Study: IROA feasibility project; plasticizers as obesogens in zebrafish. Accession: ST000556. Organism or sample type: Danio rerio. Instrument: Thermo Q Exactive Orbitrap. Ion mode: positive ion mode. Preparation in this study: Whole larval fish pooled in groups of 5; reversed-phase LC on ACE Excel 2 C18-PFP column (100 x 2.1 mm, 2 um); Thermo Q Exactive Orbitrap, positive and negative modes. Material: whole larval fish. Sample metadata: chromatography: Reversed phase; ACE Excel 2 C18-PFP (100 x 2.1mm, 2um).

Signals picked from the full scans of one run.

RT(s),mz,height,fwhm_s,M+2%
520,355.172,5.4e4,2,-
520,190.071,2.9e5,5,-
520,341.157,9.1e4,3,-
520,200.101,7.8e4,2,-
520,144.031,6.7e4,4,-
520,194.080,4.9e4,2,-
520,150.044,4.9e4,5,-
520,132.523,4.5e4,4,-
520,91.524,1.2e5,5,-
520,177.040,5.5e4,5,-
520,102.062,6.4e4,2,-
521,89.507,2.0e5,1,-
521,102.007,8.5e4,8,-
521,349.114,8.4e4,2,-
521,324.200,5.7e4,2,-
522,345.131,5.9e4,2,-
522,313.162,4.3e4,3,-
522,278.159,1.1e5,2,-
522,115.075,1.1e5,4,-
522,271.152,7.9e4,3,-
522,299.089,7.5e4,2,-
522,283.115,2.6e5,2,-
522,83.037,7.5e4,2,-
522,297.130,6.1e4,3,-
522,83.536,1.0e5,24,-
522,70.514,5.3e4,7,-
522,146.096,4.6e4,4,-
523,164.558,7.3e4,2,-
523,73.532,7.3e4,5,-
523,212.140,1.2e5,2,-
523,153.050,8.0e4,2,-
523,83.037,7.4e4,1,-
523,221.609,5.1e4,3,-
523,363.237,1.7e5,3,-
523,168.016,9.6e4,141,-
523,201.096,5.1e4,3,-
523,141.071,4.3e4,89,-
524,181.099,1.4e5,2,-
524,113.060,7.0e4,5,-
524,96.526,4.6e4,88,-
